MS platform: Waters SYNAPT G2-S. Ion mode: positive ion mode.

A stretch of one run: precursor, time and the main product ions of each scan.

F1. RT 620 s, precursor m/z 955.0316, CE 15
# M/Z  Int.
140.0520  40
718.8801  17
729.5543  26
750.4285  27
817.9518  17
841.4883  17
844.6088  100
862.0364  40
869.1033  36
874.1808  23
876.5148  21
886.5151  51
889.7516  41
894.4958  40
900.5875  24
901.0225  39
902.8683  24
903.0765  20
906.6411  35
908.7983  90
909.3682  23
913.4354  27
913.8242  55
930.9825  29
934.3584  71
940.3447  41
940.3848  43
944.8132  30

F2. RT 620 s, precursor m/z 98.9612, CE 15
# M/Z  Int.
80.2024  100

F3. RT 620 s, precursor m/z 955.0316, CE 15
# M/Z  Int.
186.0943  28
251.0903  54
517.2224  31
560.2928  28
605.7901  36
614.9690  27
732.4178  34
738.2429  47
813.1707  28
824.4594  29
856.2317  28
877.0363  47
891.8423  40
894.4723  41
895.7339  100
899.3329  29
902.0767  76
902.6287  31
904.4916  29
905.7833  30
916.6097  43
917.8049  34
931.7291  42
943.1063  57
944.6680  84
948.1879  49
950.5673  61
951.9616  41

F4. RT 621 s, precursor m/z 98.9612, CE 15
# M/Z  Int.
56.1981  70
66.7240  100
89.1855  30

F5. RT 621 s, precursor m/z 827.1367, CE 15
# M/Z  Int.
56.0298  28
58.0207  17
67.0632  53
75.0885  34
83.1085  16
111.0212  20
112.9930  64
150.9490  21
174.8025  20
219.9734  16
277.3263  28
318.7980  52
375.2100  16
414.3900  17
518.9549  28
551.4600  43
668.0380  28
712.1063  30
730.5005  17
744.1827  20
777.0999  20
784.0866  88
800.3824  19
800.8203  26
808.9666  79
811.9245  18
815.1555  16
820.2787  100

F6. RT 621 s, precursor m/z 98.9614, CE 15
# M/Z  Int.
68.8722  100
68.9227  93
72.8962  99
86.6779  73

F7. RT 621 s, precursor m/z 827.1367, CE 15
# M/Z  Int.
84.0809  22
136.0742  15
201.1069  14
212.1063  15
234.9913  11
402.9186  13
411.7107  10
471.1609  14
473.0359  13
503.3637  15
543.2717  27
578.7947  11
582.8113  11
586.2455  13
601.6054  15
607.6285  12
638.2571  11
645.8889  13
669.7015  15
676.7113  10
702.3970  10
713.9194  13
739.1552  11
761.9018  100
786.7507  11
793.6075  11
794.0656  16
797.4319  12

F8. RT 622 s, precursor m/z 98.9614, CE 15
# M/Z  Int.
76.7464  100

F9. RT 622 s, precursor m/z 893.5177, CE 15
# M/Z  Int.
59.0222  26
283.1896  27
301.6956  27
313.2598  70
326.1274  23
397.9941  28
766.0062  36
790.9376  28
807.5327  23
808.7382  100
816.0228  41
820.2789  65
821.1680  46
824.8543  52
834.9577  28
843.8824  43
844.7325  46
849.0950  25
857.2745  22
858.8495  40
860.6437  37
870.8817  22
873.3329  22
874.8246  47
881.6912  41
882.3933  32
883.0386  85
890.4993  46

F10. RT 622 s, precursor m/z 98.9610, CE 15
# M/Z  Int.
91.6073  100

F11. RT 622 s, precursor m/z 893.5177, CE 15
# M/Z  Int.
92.0471  100
129.1031  22
432.2174  27
529.6616  44
613.2432  26
662.3154  34
662.9553  33
665.0550  37
733.3663  27
772.1648  43
776.9460  56
801.9172  33
821.6417  28
825.5018  25
839.2538  22
840.0828  44
844.1642  38
850.8091  68
857.4302  46
860.0192  43
861.0292  24
863.5959  41
864.3153  28
877.5768  24
884.2064  29
885.2126  53
889.6701  23
889.7435  91

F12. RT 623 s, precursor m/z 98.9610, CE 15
# M/Z  Int.
51.6312  100

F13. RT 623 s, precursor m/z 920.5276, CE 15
# M/Z  Int.
123.9569  18
128.9909  17
182.1473  20
226.1205  20
231.0588  23
342.7998  22
348.3626  43
423.1607  18
507.1674  21
580.3112  23
698.6309  21
768.4813  42
786.7327  100
825.1315  25
826.3742  23
829.5929  58
859.3170  28
861.9076  55
872.7726  34
877.4279  82
879.8854  53
893.0862  50
894.1318  76
897.8937  22
905.0886  23
910.5990  39
913.4619  21
916.8810  18

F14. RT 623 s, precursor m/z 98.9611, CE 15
# M/Z  Int.
57.4709  100
86.0655  78

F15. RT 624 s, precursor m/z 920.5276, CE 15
# M/Z  Int.
84.0789  30
209.1028  32
414.4766  45
434.1918  33
722.5933  50
743.5709  73
769.9145  30
771.1172  52
777.0833  38
777.4484  30
778.9413  44
781.3948  36
800.6545  40
806.2270  50
840.9611  60
854.9448  48
856.4301  41
857.1111  58
861.1736  44
880.9739  31
881.6866  38
883.4383  32
884.3170  100
884.4801  30
886.8470  57
904.8099  68
908.4976  32
912.6371  87

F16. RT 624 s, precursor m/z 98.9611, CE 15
# M/Z  Int.
54.9661  84
55.0486  100
61.0801  81
73.9285  59
76.0058  47
95.0168  57

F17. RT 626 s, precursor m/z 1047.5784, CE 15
# M/Z  Int.
836.7359  42
898.5089  46
900.8057  42
906.5427  80
907.1782  77
915.5959  100
919.1082  38
921.3261  65
928.0301  44
945.3174  87
946.5425  54
960.4687  51
963.1411  69
964.1221  46
965.9174  38
980.6255  43
987.5016  65
987.5773  50
1010.4144  75
1015.7482  74
1020.4464  75
1021.9052  37
1024.7177  37
1027.6329  46
1029.0135  59
1032.2217  41
1038.1348  54
1038.3030  46

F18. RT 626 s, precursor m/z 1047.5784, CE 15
# M/Z  Int.
183.1780  100
319.7862  32
609.2537  30
625.7748  33
661.0753  31
676.6466  39
769.7457  48
808.1378  31
821.8994  43
826.3015  30
834.9413  29
841.0278  42
850.6505  46
858.3179  29
890.0717  49
915.7338  39
916.6761  31
937.5370  33
940.6309  71
941.5112  30
942.2357  35
978.0062  32
981.5167  30
986.2281  32
994.2191  56
1011.3531  52
1015.3209  49
1039.8289  29

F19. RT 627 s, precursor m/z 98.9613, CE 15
# M/Z  Int.
50.7445  100

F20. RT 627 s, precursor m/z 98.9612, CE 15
# M/Z  Int.
51.9199  17
53.9253  12
56.0495  30
64.9014  69
77.1012  100
79.0190  12
84.8795  12
88.1000  23

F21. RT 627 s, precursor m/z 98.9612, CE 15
# M/Z  Int.
50.4459  100
60.7064  84

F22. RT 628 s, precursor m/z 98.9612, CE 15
# M/Z  Int.
53.0123  28
54.9446  45
57.0140  15
63.0737  35
74.9023  54
76.0115  37
76.9749  19
80.9523  11
81.0755  33
81.9917  35
84.0569  8
85.9352  19
88.0958  10
90.0264  41
90.0739  18
90.9939  100
91.9610  9
93.0089  18
94.9098  7

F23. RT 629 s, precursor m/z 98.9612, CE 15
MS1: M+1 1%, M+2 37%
# M/Z  Int.
50.0406  5
52.9238  23
54.0739  10
56.9700  26
62.9629  5
64.0024  4
65.9864  5
68.9557  100
68.9892  4
69.9278  75
69.9605  7
71.0126  38
73.0150  6
82.9617  13
87.0299  11
88.0894  35
88.8754  5
89.0028  8
90.9324  9
94.9103  8

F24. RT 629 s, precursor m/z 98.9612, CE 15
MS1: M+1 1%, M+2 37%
# M/Z  Int.
77.0037  66
78.1624  100
81.7396  75

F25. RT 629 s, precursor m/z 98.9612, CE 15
# M/Z  Int.
82.3892  100

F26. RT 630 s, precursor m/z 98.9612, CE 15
# M/Z  Int.
51.9039  15
51.9133  5
53.8957  48
56.9684  27
59.0261  5
61.0011  31
63.9588  5
65.9616  56
68.9538  21
69.9514  42
69.9941  51
73.8998  9
74.9228  100
75.0275  47
77.0737  5
78.0718  26
84.9934  6
85.0988  5
87.0915  6
88.0043  9
88.9221  8

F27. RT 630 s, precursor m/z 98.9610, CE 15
# M/Z  Int.
51.9159  44
52.9190  7
55.0247  7
55.9109  69
59.9125  100
59.9442  6
59.9806  4
64.8950  10
66.0059  7
71.0398  8
73.8923  17
81.8750  9
84.1186  4
87.0387  33
90.9537  23

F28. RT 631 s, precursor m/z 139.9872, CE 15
# M/Z  Int.
50.9704  55
58.9020  97
67.0833  53
98.9617  39
98.9846  45
100.9563  86
109.0755  100

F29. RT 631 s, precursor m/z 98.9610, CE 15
# M/Z  Int.
68.8740  100

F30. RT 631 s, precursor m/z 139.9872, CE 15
# M/Z  Int.
98.9622  16
134.0040  100

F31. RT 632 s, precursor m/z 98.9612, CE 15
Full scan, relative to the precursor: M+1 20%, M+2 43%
# M/Z  Int.
78.2912  9
79.0460  100
79.0815  3

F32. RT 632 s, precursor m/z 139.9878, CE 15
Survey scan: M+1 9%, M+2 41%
# M/Z  Int.
97.1183  100
108.6010  67

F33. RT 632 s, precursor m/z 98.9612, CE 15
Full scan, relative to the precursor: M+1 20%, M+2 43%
# M/Z  Int.
70.0993  100

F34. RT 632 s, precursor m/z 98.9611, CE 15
# M/Z  Int.
50.9876  100
51.0266  56
53.9387  4
58.0440  27
58.9601  4
60.0229  4
60.9195  21
63.9851  64
67.0721  6
68.0512  8
68.0858  30
72.9828  14
73.0492  7
80.0657  8
80.9442  16
83.1137  5
85.9129  5
87.0629  69
91.8918  11
94.1168  4

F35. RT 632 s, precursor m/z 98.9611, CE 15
# M/Z  Int.
53.4526  49
77.2148  95
81.9641  100
95.2313  44

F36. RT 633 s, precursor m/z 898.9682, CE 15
# M/Z  Int.
64.9608  26
161.9700  65
175.0439  25
194.8595  22
205.0471  31
276.1937  24
592.4471  40
646.7840  53
683.7947  24
686.5731  29
709.6968  46
777.7728  61
799.8848  23
809.1678  57
821.0284  34
826.0226  55
840.5637  22
843.0004  35
843.3451  38
843.6049  25
859.6111  43
868.6453  67
870.7919  45
870.8322  100
878.4186  89
889.4003  94
895.5685  25
895.6027  95

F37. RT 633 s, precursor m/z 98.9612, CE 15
# M/Z  Int.
62.9427  54
65.5009  96
65.7239  52
67.6725  61
72.5464  100

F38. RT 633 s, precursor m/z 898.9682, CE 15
# M/Z  Int.
227.1556  41
251.1418  52
314.1924  51
641.4713  41
661.3891  55
692.2922  58
704.5718  68
717.3748  69
738.6179  82
779.4220  70
780.0541  42
809.4294  46
818.2352  55
834.7545  48
839.3997  72
839.9118  52
841.2495  94
866.1274  51
869.2805  60
869.9600  54
875.9129  70
876.9742  51
882.5101  45
884.4443  100
886.9575  50
888.4100  87
888.5400  87
897.4030  52

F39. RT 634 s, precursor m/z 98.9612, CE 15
# M/Z  Int.
51.7882  100
57.7795  29

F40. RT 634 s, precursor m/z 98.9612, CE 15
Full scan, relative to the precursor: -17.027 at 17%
# M/Z  Int.
51.9249  13
53.0251  6
62.0161  14
63.9954  9
72.8757  51
77.0152  15
78.8867  7
82.8927  7
83.8900  14
84.9670  100
85.0456  9
87.9000  4
89.8597  9
93.9683  12

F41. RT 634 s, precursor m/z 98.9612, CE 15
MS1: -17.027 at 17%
# M/Z  Int.
92.7737  100

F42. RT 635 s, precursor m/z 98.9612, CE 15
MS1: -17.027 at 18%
# M/Z  Int.
54.0819  4
57.9724  5
60.0619  5
61.0468  33
62.9896  37
78.9772  14
81.8963  100
83.1050  8
88.0036  7
88.0547  7
91.1069  4
91.9756  50

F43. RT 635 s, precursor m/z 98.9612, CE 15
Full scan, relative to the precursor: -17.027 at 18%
# M/Z  Int.
82.1541  100

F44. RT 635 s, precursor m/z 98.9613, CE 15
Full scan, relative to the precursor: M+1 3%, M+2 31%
# M/Z  Int.
51.9818  19
53.9016  3
59.0643  14
61.0151  3
61.9069  5
63.0601  4
64.0156  5
65.9200  6
66.0064  3
68.9793  4
70.8977  2
72.9139  4
74.0347  3
76.9697  9
76.9806  6
79.9816  4
81.9998  100
82.0374  4
84.9592  3
85.9688  3
93.9166  9
94.9486  16
95.0914  12

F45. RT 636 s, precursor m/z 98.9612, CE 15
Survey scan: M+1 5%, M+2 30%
# M/Z  Int.
57.0141  100
57.9877  14
58.9172  27
60.9175  10
69.9304  12
80.9334  9
83.0614  81
84.0228  30
86.9681  9
96.9417  15

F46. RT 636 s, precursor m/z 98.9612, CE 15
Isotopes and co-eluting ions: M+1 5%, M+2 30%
# M/Z  Int.
55.5259  100

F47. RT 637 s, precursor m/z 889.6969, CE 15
# M/Z  Int.
156.0449  23
302.0252  91
361.9474  21
469.7500  22
560.7853  33
632.3300  23
637.3223  27
658.9238  25
659.4985  35
665.9948  26
710.3376  22
720.6561  33
732.3200  21
745.6166  23
755.6713  30
773.7679  23
776.5670  48
789.9139  36
805.1241  31
812.9584  33
815.1715  46
827.3905  67
829.3592  22
849.4345  22
863.6369  39
866.4288  23
867.1488  33
887.8965  100

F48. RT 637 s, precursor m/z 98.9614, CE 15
# M/Z  Int.
69.1827  8
77.1738  100

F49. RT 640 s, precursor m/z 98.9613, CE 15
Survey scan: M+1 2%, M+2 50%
# M/Z  Int.
52.0502  20
56.0426  14
62.0127  31
63.9182  74
65.0771  35
68.0891  44
69.9576  22
79.9036  23
79.9256  46
80.9108  15
81.0057  16
83.8867  100
87.8910  35
94.8742  41
94.8954  41

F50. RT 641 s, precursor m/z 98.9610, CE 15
# M/Z  Int.
53.9387  16
53.9900  100
55.0619  20
56.9574  19
58.0361  18
63.0131  13
71.8864  12
72.0755  15
78.9269  18
85.9628  37
87.1193  7
89.0016  7
91.8942  7
93.0206  65

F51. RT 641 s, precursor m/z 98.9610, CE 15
# M/Z  Int.
65.8463  100
69.5657  14
69.6111  14
73.6917  18
75.6685  17
76.8066  32
